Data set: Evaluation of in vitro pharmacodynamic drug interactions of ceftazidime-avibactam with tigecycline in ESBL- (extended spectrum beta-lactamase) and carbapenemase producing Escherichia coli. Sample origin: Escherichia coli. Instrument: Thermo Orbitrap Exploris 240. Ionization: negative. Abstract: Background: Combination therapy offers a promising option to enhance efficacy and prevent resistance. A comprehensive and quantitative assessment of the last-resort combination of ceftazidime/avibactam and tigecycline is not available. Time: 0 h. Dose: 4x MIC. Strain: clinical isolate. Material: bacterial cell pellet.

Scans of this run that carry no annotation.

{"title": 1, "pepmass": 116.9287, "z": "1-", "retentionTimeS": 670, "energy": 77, "x": [73.0294, 99.9260, 116.9287], "relInt": [51, 358, 1000]}

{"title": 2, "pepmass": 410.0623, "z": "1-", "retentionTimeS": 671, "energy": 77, "x": [63.2112, 108.3673, 179.8918, 327.9821], "relInt": [891, 1000, 907, 957]}

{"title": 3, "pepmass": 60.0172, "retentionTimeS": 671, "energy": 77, "x": [59.0141, 60.0173], "relInt": [5, 1000]}

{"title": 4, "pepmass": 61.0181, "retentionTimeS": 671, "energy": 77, "x": [61.0181], "relInt": [1000]}

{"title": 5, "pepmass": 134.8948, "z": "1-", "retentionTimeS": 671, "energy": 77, "x": [58.5449, 59.2501, 99.9261, 134.8949], "relInt": [15, 16, 182, 1000]}

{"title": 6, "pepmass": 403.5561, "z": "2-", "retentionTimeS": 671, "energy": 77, "x": [84.9288, 105.6451, 117.9300, 134.0477, 147.6942, 165.9710, 480.5759], "relInt": [629, 644, 624, 1000, 615, 680, 672]}

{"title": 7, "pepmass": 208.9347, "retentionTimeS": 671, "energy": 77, "x": [64.3941, 72.4170, 85.4250, 93.0280, 94.6339, 96.4812], "relInt": [974, 919, 761, 900, 926, 1000]}

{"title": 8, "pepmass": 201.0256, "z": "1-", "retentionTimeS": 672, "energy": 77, "x": [59.0139, 157.0367, 201.0260], "relInt": [1000, 64, 79]}

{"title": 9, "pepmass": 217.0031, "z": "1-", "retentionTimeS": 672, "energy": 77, "x": [59.0139, 174.9926, 217.0035], "relInt": [1000, 333, 79]}

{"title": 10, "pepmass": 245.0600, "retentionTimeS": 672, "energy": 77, "x": [61.9885, 116.0724, 160.0829, 201.1249], "relInt": [365, 542, 1000, 256]}

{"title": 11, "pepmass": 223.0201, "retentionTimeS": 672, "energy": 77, "x": [59.0142, 121.5278, 173.7459], "relInt": [1000, 617, 673]}

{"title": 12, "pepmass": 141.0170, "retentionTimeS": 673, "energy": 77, "x": [59.0139], "relInt": [1000]}

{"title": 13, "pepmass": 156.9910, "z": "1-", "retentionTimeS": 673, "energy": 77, "x": [48.5702, 59.0140, 62.2952, 70.7636], "relInt": [75, 1000, 71, 68]}

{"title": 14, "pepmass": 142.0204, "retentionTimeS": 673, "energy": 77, "x": [53.2161, 53.5940, 59.0139, 59.1804, 60.0173, 92.8913], "relInt": [79, 87, 1000, 94, 850, 88]}

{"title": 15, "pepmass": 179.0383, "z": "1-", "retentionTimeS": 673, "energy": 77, "x": [89.1743, 109.0406, 135.0561, 141.9602, 145.6779, 151.4341, 169.7608], "relInt": [766, 1000, 794, 790, 718, 767, 731]}

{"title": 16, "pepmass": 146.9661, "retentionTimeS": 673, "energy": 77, "x": [61.9885], "relInt": [1000]}

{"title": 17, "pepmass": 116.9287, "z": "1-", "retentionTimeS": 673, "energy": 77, "x": [48.0520, 73.0297, 76.8887, 99.9260, 116.9287], "relInt": [24, 50, 20, 352, 1000]}

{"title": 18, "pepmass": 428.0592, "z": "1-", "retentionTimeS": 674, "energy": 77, "x": [78.9592, 96.9696, 134.0475, 211.0022, 282.0340, 346.0562], "relInt": [1000, 217, 279, 69, 68, 203]}

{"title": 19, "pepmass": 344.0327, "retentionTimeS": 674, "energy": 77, "x": [128.0358, 165.9920, 167.1867, 197.0362, 344.0377], "relInt": [1000, 715, 392, 409, 478]}

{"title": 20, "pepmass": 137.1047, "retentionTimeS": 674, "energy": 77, "x": [40.9260, 99.9262, 137.1047], "relInt": [126, 338, 1000]}

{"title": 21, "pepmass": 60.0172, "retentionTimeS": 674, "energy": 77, "x": [60.0173], "relInt": [1000]}

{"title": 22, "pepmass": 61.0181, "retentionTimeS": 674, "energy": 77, "x": [61.0182], "relInt": [1000]}

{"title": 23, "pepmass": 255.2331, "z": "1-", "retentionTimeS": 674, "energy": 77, "x": [104.5509, 255.2329], "relInt": [53, 1000]}

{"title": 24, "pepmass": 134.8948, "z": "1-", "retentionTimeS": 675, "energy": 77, "x": [60.9159, 99.9259, 122.1362, 126.0824, 134.8949], "relInt": [10, 168, 10, 12, 1000]}

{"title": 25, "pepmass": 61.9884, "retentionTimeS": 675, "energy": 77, "x": [45.9935, 61.9885], "relInt": [76, 1000]}

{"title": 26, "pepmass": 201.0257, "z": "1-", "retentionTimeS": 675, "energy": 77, "x": [59.0139, 157.0365, 201.0262], "relInt": [1000, 63, 65]}

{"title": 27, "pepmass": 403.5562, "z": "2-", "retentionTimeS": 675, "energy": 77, "x": [134.0475, 144.4272, 275.1469, 346.0570, 356.6668, 596.6608, 693.3499, 803.6129], "relInt": [1000, 726, 672, 782, 713, 842, 773, 738]}

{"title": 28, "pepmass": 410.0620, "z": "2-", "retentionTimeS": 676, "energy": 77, "x": [203.1736, 328.0597, 371.4344, 624.9049], "relInt": [1000, 820, 854, 944]}

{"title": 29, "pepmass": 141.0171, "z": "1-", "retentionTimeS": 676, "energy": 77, "x": [59.0139], "relInt": [1000]}

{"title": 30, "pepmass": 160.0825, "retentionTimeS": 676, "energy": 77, "x": [74.0161, 85.0591, 98.0627, 113.0732, 115.0895, 116.9283, 143.0563, 160.0825], "relInt": [88, 80, 523, 73, 91, 78, 377, 1000]}

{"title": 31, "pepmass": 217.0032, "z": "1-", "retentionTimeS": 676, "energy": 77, "x": [59.0139, 111.4127, 174.9934], "relInt": [1000, 50, 297]}

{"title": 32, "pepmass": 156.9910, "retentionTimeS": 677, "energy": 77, "x": [45.2347, 55.9353, 59.0139, 82.5003], "relInt": [56, 59, 1000, 68]}

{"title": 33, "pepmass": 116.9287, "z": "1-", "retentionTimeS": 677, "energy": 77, "x": [52.0657, 70.0008, 73.0297, 99.9260, 116.9287], "relInt": [22, 25, 74, 353, 1000]}

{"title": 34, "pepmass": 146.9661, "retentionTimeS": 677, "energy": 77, "x": [45.9936, 61.9885], "relInt": [52, 1000]}

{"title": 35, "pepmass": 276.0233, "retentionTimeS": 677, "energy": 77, "x": [93.0366, 168.9933, 171.0088, 185.0250, 196.9999, 264.1581], "relInt": [287, 1000, 958, 505, 503, 310]}

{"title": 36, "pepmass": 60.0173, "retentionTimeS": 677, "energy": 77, "x": [60.0173], "relInt": [1000]}

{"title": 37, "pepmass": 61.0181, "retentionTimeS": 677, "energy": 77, "x": [61.0181], "relInt": [1000]}

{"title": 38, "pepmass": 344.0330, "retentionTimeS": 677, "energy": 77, "x": [90.9734, 128.0359, 165.9914, 183.0192, 197.0324, 223.0114, 237.0288], "relInt": [522, 553, 952, 1000, 707, 602, 743]}

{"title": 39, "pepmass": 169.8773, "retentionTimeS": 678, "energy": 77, "x": [42.6832, 84.7876, 91.9604, 93.4486, 102.5113, 140.5595, 169.8769], "relInt": [102, 97, 95, 97, 101, 90, 1000]}

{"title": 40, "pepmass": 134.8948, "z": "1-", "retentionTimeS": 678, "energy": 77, "x": [76.0452, 99.9260, 134.8949], "relInt": [11, 113, 1000]}

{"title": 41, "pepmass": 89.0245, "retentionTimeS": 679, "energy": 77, "x": [43.0189, 89.0244], "relInt": [404, 1000]}

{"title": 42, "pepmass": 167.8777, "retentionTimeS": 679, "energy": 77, "x": [48.3191, 51.4758, 54.9309, 120.4284, 167.8781], "relInt": [107, 100, 95, 83, 1000]}

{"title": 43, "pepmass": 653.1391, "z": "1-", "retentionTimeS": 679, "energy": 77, "x": [78.9592, 96.9699, 123.2106, 250.6517, 346.0549], "relInt": [1000, 220, 58, 70, 392]}

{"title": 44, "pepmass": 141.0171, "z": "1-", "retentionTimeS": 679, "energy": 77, "x": [59.0139], "relInt": [1000]}

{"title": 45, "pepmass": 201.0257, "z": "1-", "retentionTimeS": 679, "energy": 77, "x": [59.0140, 157.0365, 201.0271], "relInt": [1000, 75, 60]}

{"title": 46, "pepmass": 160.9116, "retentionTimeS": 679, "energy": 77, "x": [82.0514, 116.9292, 130.8767, 160.9119], "relInt": [170, 213, 192, 1000]}

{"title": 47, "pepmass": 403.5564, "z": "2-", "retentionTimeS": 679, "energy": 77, "x": [91.4128, 102.4140, 134.0473, 145.4842, 204.9401, 280.5624, 336.6896, 356.3852, 392.3340, 477.5667, 554.2580, 584.7022, 736.9811, 790.1761], "relInt": [446, 435, 1000, 440, 448, 433, 452, 452, 452, 434, 448, 501, 459, 465]}

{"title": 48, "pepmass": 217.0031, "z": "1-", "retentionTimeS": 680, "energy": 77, "x": [59.0139, 172.1081, 174.9930, 217.0043], "relInt": [1000, 40, 287, 66]}

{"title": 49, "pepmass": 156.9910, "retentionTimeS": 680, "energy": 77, "x": [40.0842, 42.8051, 59.0139, 61.5532, 75.2920, 140.5879], "relInt": [73, 85, 1000, 77, 95, 74]}

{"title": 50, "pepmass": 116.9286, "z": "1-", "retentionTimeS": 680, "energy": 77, "x": [58.9026, 73.0296, 87.0216, 99.9259, 116.9287], "relInt": [17, 69, 19, 314, 1000]}

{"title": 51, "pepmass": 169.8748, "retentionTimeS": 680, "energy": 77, "x": [46.4327, 60.6382, 101.3738, 169.8768], "relInt": [59, 63, 57, 1000]}

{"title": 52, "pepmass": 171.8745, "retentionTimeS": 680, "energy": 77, "x": [59.8090, 75.3842, 78.5734, 151.2764, 171.8751], "relInt": [255, 237, 242, 265, 1000]}

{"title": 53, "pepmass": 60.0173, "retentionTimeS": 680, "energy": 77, "x": [60.0173], "relInt": [1000]}

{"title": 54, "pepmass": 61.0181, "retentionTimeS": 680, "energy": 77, "x": [61.0182], "relInt": [1000]}

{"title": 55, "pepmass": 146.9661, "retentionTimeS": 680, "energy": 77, "x": [61.9885], "relInt": [1000]}

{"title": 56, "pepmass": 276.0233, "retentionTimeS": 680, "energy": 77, "x": [59.0672, 102.1390, 168.9938, 171.0087, 185.0248, 229.0157], "relInt": [402, 363, 965, 1000, 742, 576]}

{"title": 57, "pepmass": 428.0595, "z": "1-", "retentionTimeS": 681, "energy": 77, "x": [78.9591, 88.9307, 96.9698, 112.0162, 119.9154, 134.0475, 174.8183, 249.7172, 296.6788, 346.0549], "relInt": [1000, 123, 259, 119, 159, 299, 134, 128, 133, 147]}

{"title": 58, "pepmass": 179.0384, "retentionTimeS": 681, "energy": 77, "x": [40.8182, 45.8202, 53.8040, 58.4822, 60.1572, 62.2135, 62.6355, 118.6881, 127.7274, 131.6548], "relInt": [755, 678, 724, 719, 720, 667, 1000, 808, 846, 856]}

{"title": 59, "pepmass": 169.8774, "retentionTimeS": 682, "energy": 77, "x": [49.2144, 62.9545, 169.8768], "relInt": [83, 85, 1000]}

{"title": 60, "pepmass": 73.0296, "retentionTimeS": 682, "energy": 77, "x": [70.4528, 73.0296], "relInt": [57, 1000]}

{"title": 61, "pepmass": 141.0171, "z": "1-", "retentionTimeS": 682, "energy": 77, "x": [59.0139], "relInt": [1000]}

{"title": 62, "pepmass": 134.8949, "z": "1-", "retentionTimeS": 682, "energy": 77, "x": [99.9259, 134.8949], "relInt": [107, 1000]}

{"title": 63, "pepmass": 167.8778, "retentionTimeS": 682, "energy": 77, "x": [44.9488, 100.0407, 167.8775], "relInt": [151, 617, 1000]}

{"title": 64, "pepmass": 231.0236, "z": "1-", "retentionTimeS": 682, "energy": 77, "x": [61.9885, 102.0565, 128.0354, 146.0463], "relInt": [1000, 351, 537, 886]}

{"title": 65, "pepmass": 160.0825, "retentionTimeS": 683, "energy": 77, "x": [70.0403, 84.0516, 87.9998, 98.0627, 115.0891, 117.9292, 126.9994, 143.0559, 160.0828], "relInt": [85, 63, 62, 319, 87, 118, 71, 293, 1000]}

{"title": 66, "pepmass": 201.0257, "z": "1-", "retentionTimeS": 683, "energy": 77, "x": [59.0139, 201.0260], "relInt": [1000, 55]}

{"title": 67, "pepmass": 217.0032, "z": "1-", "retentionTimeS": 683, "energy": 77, "x": [59.0140, 129.9895, 140.1676, 174.9928, 217.0035], "relInt": [1000, 50, 49, 333, 138]}

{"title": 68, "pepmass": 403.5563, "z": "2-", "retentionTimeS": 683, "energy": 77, "x": [85.3632, 96.9701, 134.0478, 149.0265, 149.9789, 158.9244, 184.7488, 204.8894, 269.3613, 339.0819, 381.0871, 419.0379], "relInt": [165, 308, 1000, 160, 163, 182, 147, 175, 172, 204, 237, 169]}

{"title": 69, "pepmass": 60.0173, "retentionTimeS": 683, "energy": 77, "x": [59.0141, 60.0173], "relInt": [5, 1000]}

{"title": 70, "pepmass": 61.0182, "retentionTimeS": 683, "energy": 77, "x": [61.0182], "relInt": [1000]}

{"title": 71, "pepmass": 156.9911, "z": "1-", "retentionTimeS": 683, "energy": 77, "x": [59.0140, 61.8870, 114.9343], "relInt": [1000, 75, 82]}

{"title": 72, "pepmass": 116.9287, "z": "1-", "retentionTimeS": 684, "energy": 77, "x": [73.0297, 99.9259, 110.0724, 116.9288], "relInt": [138, 403, 27, 1000]}

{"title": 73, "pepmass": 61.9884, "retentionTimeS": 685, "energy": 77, "x": [45.9935, 61.9885], "relInt": [77, 1000]}

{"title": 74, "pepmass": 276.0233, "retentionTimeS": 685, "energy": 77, "x": [54.0825, 168.9933, 171.0092, 179.1579, 229.0144], "relInt": [242, 634, 1000, 262, 316]}

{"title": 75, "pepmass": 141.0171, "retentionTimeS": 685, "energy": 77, "x": [59.0139], "relInt": [1000]}

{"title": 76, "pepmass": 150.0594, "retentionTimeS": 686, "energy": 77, "x": [105.0664, 106.0699, 132.0492, 150.0593], "relInt": [1000, 420, 603, 460]}

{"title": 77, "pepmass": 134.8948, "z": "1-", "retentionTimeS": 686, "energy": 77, "x": [58.0067, 99.9260, 102.0211, 134.8949], "relInt": [6, 136, 6, 1000]}

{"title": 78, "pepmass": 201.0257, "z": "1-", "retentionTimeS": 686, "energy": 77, "x": [59.0139, 93.9893, 157.0359, 201.0260], "relInt": [1000, 43, 59, 60]}

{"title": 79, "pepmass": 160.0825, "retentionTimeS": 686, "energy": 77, "x": [70.0402, 85.0592, 98.0629, 117.9288, 143.0559, 160.0826], "relInt": [157, 182, 647, 192, 383, 1000]}

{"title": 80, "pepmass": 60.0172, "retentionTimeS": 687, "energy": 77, "x": [60.0173], "relInt": [1000]}

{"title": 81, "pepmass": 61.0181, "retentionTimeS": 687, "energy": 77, "x": [61.0182], "relInt": [1000]}

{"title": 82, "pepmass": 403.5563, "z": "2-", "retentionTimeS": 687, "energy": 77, "x": [96.9699, 107.0366, 134.0473, 158.9255, 174.9794, 211.0020, 272.9573, 339.0799, 346.0544, 357.0894, 381.0887, 408.0112, 461.0580, 728.1564], "relInt": [160, 75, 1000, 215, 74, 130, 110, 175, 74, 89, 108, 103, 164, 77]}

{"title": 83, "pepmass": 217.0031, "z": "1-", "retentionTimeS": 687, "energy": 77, "x": [51.7897, 59.0140, 84.2538, 119.5485, 123.3750, 135.2461, 174.9930], "relInt": [53, 1000, 53, 51, 55, 57, 250]}

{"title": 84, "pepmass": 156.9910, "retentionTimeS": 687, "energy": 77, "x": [50.0019, 59.0140, 76.0149, 104.0801], "relInt": [77, 1000, 95, 77]}

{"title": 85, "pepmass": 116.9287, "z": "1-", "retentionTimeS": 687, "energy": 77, "x": [71.0508, 73.0296, 99.9259, 116.9287], "relInt": [23, 168, 294, 1000]}

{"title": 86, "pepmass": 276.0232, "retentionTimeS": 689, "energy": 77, "x": [80.9659, 142.0719, 168.9942, 171.0091, 185.0256], "relInt": [446, 392, 1000, 701, 482]}

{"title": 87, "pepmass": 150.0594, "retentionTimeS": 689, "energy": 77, "x": [49.9782, 65.0033, 105.0664, 106.0696, 132.0490, 150.0598], "relInt": [49, 55, 1000, 403, 598, 448]}

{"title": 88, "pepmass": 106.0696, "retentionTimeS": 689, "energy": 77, "x": [43.9698, 65.0146, 106.0696], "relInt": [34, 36, 1000]}

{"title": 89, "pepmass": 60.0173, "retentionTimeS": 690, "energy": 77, "x": [60.0173], "relInt": [1000]}

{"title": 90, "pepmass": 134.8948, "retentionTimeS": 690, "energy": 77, "x": [90.0470, 91.0508, 99.9261, 134.8949], "relInt": [19, 11, 107, 1000]}

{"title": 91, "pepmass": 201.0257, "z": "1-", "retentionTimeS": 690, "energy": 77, "x": [54.3110, 59.0140, 157.0362], "relInt": [48, 1000, 77]}
